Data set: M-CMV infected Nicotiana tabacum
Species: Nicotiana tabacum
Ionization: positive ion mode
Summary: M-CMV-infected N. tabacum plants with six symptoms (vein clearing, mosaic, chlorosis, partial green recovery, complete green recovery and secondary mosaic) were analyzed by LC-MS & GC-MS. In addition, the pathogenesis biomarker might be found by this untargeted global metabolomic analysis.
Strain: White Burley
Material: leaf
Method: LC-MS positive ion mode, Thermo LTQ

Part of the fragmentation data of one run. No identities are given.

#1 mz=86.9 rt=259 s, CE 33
strong (>30%): 86.8
weak (<5%): 68.9 70.0

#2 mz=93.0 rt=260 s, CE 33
strong (>30%): 93.0
weak (<5%): 60.9 75.2

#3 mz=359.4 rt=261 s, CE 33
strong (>30%): 313.3
medium (5-30%): 312.3 314.4 316.5 317.3
weak (<5%): 318.4

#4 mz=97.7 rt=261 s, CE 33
strong (>30%): 97.9
weak (<5%): 54.9 68.9 79.0

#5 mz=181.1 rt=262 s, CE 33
strong (>30%): 133.0 134.0 163.0
medium (5-30%): 132.2 135.1 148.9 162.1
weak (<5%): 161.0 164.0

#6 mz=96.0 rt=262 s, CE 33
strong (>30%): 94.9 95.9

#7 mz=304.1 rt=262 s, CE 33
strong (>30%): 286.9
medium (5-30%): 199.0 285.5
weak (<5%): 269.0

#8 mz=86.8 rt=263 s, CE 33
strong (>30%): 85.9 86.9

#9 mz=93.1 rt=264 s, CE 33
strong (>30%): 93.1
weak (<5%): 61.0 74.9

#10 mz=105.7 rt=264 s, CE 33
strong (>30%): 105.8
medium (5-30%): 87.9
weak (<5%): 59.8 72.9 76.9 86.9 89.0

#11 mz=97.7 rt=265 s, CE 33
strong (>30%): 97.9
weak (<5%): 54.9 68.9 79.0

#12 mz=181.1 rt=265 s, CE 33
strong (>30%): 133.1 134.0 135.1 163.1
medium (5-30%): 148.9 162.0 164.1
weak (<5%): 95.0 106.9 121.0 132.1 136.1 139.0 145.2 160.9

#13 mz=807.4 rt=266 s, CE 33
strong (>30%): 613.5 645.4 775.4
medium (5-30%): 522.3 684.6
weak (<5%): 492.4 652.5

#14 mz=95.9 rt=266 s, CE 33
strong (>30%): 94.9 95.9

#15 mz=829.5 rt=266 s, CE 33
strong (>30%): 797.4 798.5
weak (<5%): 753.6

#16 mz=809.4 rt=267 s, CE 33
strong (>30%): 775.5 776.4
medium (5-30%): 613.4 614.5 645.4 646.4 684.4 777.5
weak (<5%): 615.5 652.5 685.4

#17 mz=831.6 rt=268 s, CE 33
strong (>30%): 798.5
medium (5-30%): 799.5
weak (<5%): 797.5 800.5

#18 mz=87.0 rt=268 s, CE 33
strong (>30%): 86.9
weak (<5%): 69.0

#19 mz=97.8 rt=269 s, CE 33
strong (>30%): 97.9
weak (<5%): 54.9 68.9 95.0

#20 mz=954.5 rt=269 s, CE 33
strong (>30%): 792.6
medium (5-30%): 627.5 639.5 669.4 760.6 791.8 793.5 831.5 922.5
weak (<5%): 760.0 774.4 830.9

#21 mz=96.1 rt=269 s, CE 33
strong (>30%): 95.8
weak (<5%): 63.0 68.0 68.9

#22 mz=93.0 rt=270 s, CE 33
strong (>30%): 92.9
weak (<5%): 60.9 91.0

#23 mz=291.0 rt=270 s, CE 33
strong (>30%): 167.0
medium (5-30%): 109.0 197.1 207.2 233.1 255.2 272.3 273.1
weak (<5%): 137.0 149.2 173.0 191.2 213.2 217.2

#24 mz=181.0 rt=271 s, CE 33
strong (>30%): 133.0 134.0 163.0
medium (5-30%): 135.0 162.0
weak (<5%): 132.0 149.0 161.0 164.0

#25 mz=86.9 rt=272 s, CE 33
strong (>30%): 85.9 87.0

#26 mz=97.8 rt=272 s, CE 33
strong (>30%): 97.9
weak (<5%): 54.9 69.0 94.8

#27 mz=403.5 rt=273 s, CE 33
strong (>30%): 234.1 357.3 385.3
medium (5-30%): 189.9 216.1 235.0 313.3 356.3 358.3 359.2 384.4 386.3
weak (<5%): 191.1 208.2 233.1 312.5 314.4 339.3 360.4

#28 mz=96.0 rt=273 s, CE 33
strong (>30%): 94.9 95.9

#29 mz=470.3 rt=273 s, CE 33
strong (>30%): 453.3

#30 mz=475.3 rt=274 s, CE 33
strong (>30%): 457.4
medium (5-30%): 177.2 243.6 259.2 261.2 305.4 338.3 339.4 347.1 393.0 404.8 405.7 413.9 416.2 427.2 428.3 429.3 431.4 432.3 443.5 444.1 456.5 458.4
weak (<5%): 171.2 281.2 331.3 355.4 386.8

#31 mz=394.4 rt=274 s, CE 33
strong (>30%): 209.2 377.2
medium (5-30%): 191.1

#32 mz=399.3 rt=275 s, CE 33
strong (>30%): 309.3 325.3 339.4 343.2 380.3 381.3
medium (5-30%): 211.1 212.4 273.2 277.3 281.1 307.4 308.3 310.1 324.1 331.4 335.2 337.1 338.3 340.8 353.3 354.4 355.3 367.3 370.4 371.2 372.2 382.4

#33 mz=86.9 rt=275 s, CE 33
strong (>30%): 86.8
weak (<5%): 68.9

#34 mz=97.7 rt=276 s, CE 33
strong (>30%): 98.0
weak (<5%): 54.9 68.9

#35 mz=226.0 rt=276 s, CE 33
strong (>30%): 209.1

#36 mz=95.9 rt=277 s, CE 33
strong (>30%): 95.0 95.9

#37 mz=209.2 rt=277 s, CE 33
strong (>30%): 134.0 135.1
medium (5-30%): 133.1
weak (<5%): 136.1

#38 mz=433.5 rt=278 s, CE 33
strong (>30%): 306.3 386.6 397.4 414.2 415.3 416.3
medium (5-30%): 232.3 248.3 252.2 271.2 285.1 297.0 301.4 319.0 322.8 323.7 330.2 335.6 359.4 375.2 387.4 389.4 390.4 396.4 400.5 401.4 403.8 408.3

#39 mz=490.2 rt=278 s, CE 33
strong (>30%): 473.3

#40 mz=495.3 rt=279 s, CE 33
strong (>30%): 327.2 463.4 476.8 477.5
medium (5-30%): 255.1 299.0 301.5 314.6 328.2 332.4 345.4 347.4 403.3 404.8 415.6 420.4 421.4 433.3 434.3 448.3 449.4 452.6 459.5 462.4 464.3 465.8 467.6 478.6

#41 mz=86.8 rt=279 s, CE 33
strong (>30%): 87.0
weak (<5%): 68.9

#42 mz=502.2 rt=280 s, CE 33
strong (>30%): 269.3 287.2 449.3
medium (5-30%): 191.0 203.2 213.2 259.3 305.4 413.5 431.4 484.2
weak (<5%): 157.1 171.3 173.1 185.1 187.2 199.2 207.2 221.1 227.1 229.2 231.2 243.3 245.3 271.4 304.2 395.3 466.1

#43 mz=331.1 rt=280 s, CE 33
strong (>30%): 257.1 312.4 313.3 314.2
medium (5-30%): 105.0 122.0 258.2 284.0 285.2 295.1 298.3 299.3
weak (<5%): 135.0 194.2 211.0 242.7 252.9 254.0 264.5 267.4 268.3 273.3 277.1 280.1 282.8 286.4 300.4 316.7

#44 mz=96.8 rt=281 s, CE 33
strong (>30%): 95.9 97.0

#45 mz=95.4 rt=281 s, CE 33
strong (>30%): 94.9 95.9

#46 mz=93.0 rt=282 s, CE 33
strong (>30%): 92.9
weak (<5%): 59.9 60.9 74.1 74.7

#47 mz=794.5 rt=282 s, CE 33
strong (>30%): 511.4 757.5 779.2 783.4
medium (5-30%): 439.4 512.4 608.5 707.5 730.2 734.7 741.6 745.8 752.7 753.3 758.5 761.7 766.1 773.5 775.1 776.5 777.3 778.4 780.1 782.7 785.4
weak (<5%): 708.6 746.5 750.4

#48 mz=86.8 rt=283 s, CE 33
strong (>30%): 86.9
weak (<5%): 68.9

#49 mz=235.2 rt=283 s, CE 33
strong (>30%): 217.1
medium (5-30%): 161.1 173.1 175.1 189.1 193.1 199.2 218.0
weak (<5%): 151.1 159.1 177.2 179.0 207.2

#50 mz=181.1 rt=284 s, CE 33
strong (>30%): 132.9 134.0 163.0
medium (5-30%): 135.1 162.0
weak (<5%): 148.8 160.9 164.1

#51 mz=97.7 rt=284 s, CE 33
strong (>30%): 97.8
weak (<5%): 54.8 68.8 69.9 79.0
